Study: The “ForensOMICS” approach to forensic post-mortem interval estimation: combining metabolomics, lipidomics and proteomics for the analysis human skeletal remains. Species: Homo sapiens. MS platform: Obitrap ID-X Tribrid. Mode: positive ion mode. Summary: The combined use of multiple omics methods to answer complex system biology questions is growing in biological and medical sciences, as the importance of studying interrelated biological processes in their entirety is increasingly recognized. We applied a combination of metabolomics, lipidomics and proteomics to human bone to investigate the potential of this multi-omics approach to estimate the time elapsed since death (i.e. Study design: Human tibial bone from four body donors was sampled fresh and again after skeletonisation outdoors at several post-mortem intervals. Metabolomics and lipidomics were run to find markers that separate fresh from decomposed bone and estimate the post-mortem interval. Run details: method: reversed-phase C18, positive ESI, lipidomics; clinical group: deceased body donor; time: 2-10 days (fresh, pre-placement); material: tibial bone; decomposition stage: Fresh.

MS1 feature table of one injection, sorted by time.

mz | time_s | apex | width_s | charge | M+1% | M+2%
752.6020 | 526 | 5.8e5 | 5 | 1 | 51 | -
536.4031 | 526 | 2.4e5 | 9 | - | - | -
578.5138 | 527 | 8.8e5 | 5 | - | - | -
750.6308 | 527 | 5.8e5 | 11 | - | - | -
624.9565 | 527 | 2.5e5 | 5 | - | - | -
953.7406 | 528 | 9.3e5 | 14 | - | - | -
754.6174 | 528 | 6.0e5 | 6 | 1 | 39 | -
550.4826 | 528 | 5.9e5 | 5 | 1 | 30 | -
978.8275 | 528 | 5.5e5 | 19 | - | - | -
820.6649 | 528 | 4.4e5 | 6 | 1 | 62 | -
558.5236 | 528 | 3.2e5 | 5 | - | - | -
629.5041 | 528 | 3.1e5 | 24 | - | - | -
783.6518 | 528 | 2.5e5 | 4 | - | - | -
624.5552 | 528 | 4.5e5 | 7 | - | - | -
634.6121 | 528 | 3.4e5 | 3 | - | - | -
997.7865 | 528 | 2.9e5 | 16 | - | - | -
646.6120 | 529 | 4.4e5 | 7 | 1 | 53 | -
580.5656 | 529 | 2.9e5 | 5 | - | - | -
666.4659 | 529 | 2.7e5 | 6 | - | - | -
836.6928 | 529 | 2.6e5 | 14 | - | - | -
600.5344 | 530 | 1.4e6 | 5 | 1 | 41 | -
846.6800 | 530 | 4.6e5 | 5 | 1 | 62 | -
713.6113 | 530 | 2.4e5 | 9 | - | - | -
592.4190 | 530 | 6.0e5 | 56 | - | - | -
572.5032 | 530 | 4.4e5 | 3 | 1 | 39 | -
590.5477 | 530 | 3.4e5 | 4 | - | - | -
509.6986 | 530 | 2.6e5 | 13 | - | - | -
558.4165 | 531 | 3.7e5 | 31 | - | - | -
724.4891 | 531 | 3.4e5 | 5 | - | - | -
627.1014 | 531 | 3.1e5 | 4 | - | - | -
740.6371 | 531 | 9.4e5 | 7 | 1 | 40 | -
744.6492 | 531 | 5.7e5 | 5 | 1 | 39 | -
370.3552 | 531 | 2.6e5 | 7 | - | - | -
743.5790 | 532 | 7.0e5 | 8 | - | - | -
958.8038 | 532 | 6.6e5 | 19 | - | - | -
804.6697 | 532 | 5.9e5 | 17 | - | - | -
712.6076 | 532 | 4.7e5 | 7 | - | - | -
735.0223 | 532 | 3.1e5 | 16 | - | - | -
519.7110 | 532 | 2.9e5 | 2 | - | - | -
721.5731 | 532 | 2.8e5 | 6 | - | - | -
620.5963 | 532 | 2.8e5 | 5 | - | - | -
524.4519 | 532 | 2.5e5 | 21 | - | - | -
422.3842 | 532 | 8.0e5 | 57 | - | - | -
586.5188 | 532 | 6.2e5 | 5 | 1 | 41 | -
744.5826 | 533 | 6.7e5 | 12 | - | - | -
817.6429 | 533 | 4.2e5 | 18 | - | - | -
823.6827 | 533 | 3.7e5 | 13 | - | - | -
690.9959 | 533 | 3.2e5 | 23 | - | - | -
994.7165 | 533 | 3.0e5 | 4 | - | - | -
777.5765 | 533 | 2.9e5 | 22 | - | - | -
826.7104 | 534 | 3.1e5 | 7 | - | - | -
926.7424 | 534 | 2.8e5 | 15 | - | - | -
583.7442 | 534 | 2.8e5 | 9 | - | - | -
565.5185 | 534 | 2.7e5 | 4 | - | - | -
868.7190 | 534 | 2.5e5 | 3 | - | - | -
598.4181 | 534 | 2.5e5 | 7 | - | - | -
946.7171 | 535 | 1.4e6 | 4 | 1 | 63 | -
769.5939 | 535 | 1.3e6 | 7 | 1 | 51 | 17
850.7098 | 535 | 8.7e5 | 20 | 1 | 54 | -
852.7258 | 535 | 7.2e5 | 6 | 1 | 53 | -
822.6797 | 535 | 6.8e5 | 12 | - | - | -
877.7300 | 535 | 6.2e5 | 17 | - | - | -
824.6951 | 535 | 5.3e5 | 15 | - | - | -
957.7902 | 535 | 3.8e5 | 5 | - | - | -
716.6182 | 535 | 3.1e5 | 5 | - | - | -
637.1144 | 535 | 2.7e5 | 12 | - | - | -
807.6892 | 535 | 2.7e5 | 4 | - | - | -
979.8332 | 535 | 2.7e5 | 19 | - | - | -
808.7008 | 535 | 2.6e5 | 9 | - | - | -
980.7896 | 535 | 2.4e5 | 7 | - | - | -
880.7194 | 535 | 2.4e5 | 5 | - | - | -
848.6950 | 536 | 9.7e5 | 8 | 1 | 75 | -
688.5867 | 536 | 8.8e5 | 5 | 1 | 59 | -
724.6217 | 536 | 6.7e5 | 5 | 1 | 57 | -
580.5654 | 536 | 5.8e5 | 6 | - | - | -
395.3564 | 536 | 2.6e5 | 64 | - | - | -
780.6337 | 536 | 5.7e5 | 4 | 1 | 57 | -
554.0588 | 536 | 3.9e5 | 26 | - | - | -
933.6357 | 536 | 2.4e5 | 5 | - | - | -
960.7463 | 536 | 2.4e5 | 23 | - | - | -
903.6525 | 537 | 8.0e5 | 4 | - | - | -
897.6351 | 537 | 5.5e5 | 4 | 1 | 54 | -
836.1658 | 537 | 4.8e5 | 4 | - | - | -
426.3197 | 537 | 6.4e5 | 5 | 2 | 71 | -
813.9697 | 537 | 2.5e5 | 4 | - | - | -
851.6375 | 538 | 4.8e5 | 5 | 1 | 52 | 68
832.6578 | 538 | 4.6e5 | 4 | 2 | 89 | -
820.3003 | 538 | 3.1e5 | 3 | - | - | -
878.6393 | 538 | 4.8e5 | 20 | - | - | -
820.2550 | 538 | 4.0e5 | 4 | - | - | -
807.1903 | 538 | 3.8e5 | 4 | - | - | -
668.9831 | 538 | 3.3e5 | 5 | - | - | -
797.6679 | 538 | 2.7e5 | 16 | - | - | -
1141.8206 | 539 | 3.7e5 | 8 | - | - | -
823.1588 | 539 | 3.4e5 | 6 | - | - | -
819.6474 | 539 | 3.2e5 | 3 | 2 | 88 | -
578.6593 | 539 | 2.8e5 | 4 | - | - | -
781.4763 | 539 | 2.4e5 | 3 | - | - | -
825.6222 | 539 | 3.2e5 | 5 | - | - | -
847.6835 | 539 | 3.1e5 | 3 | - | - | -
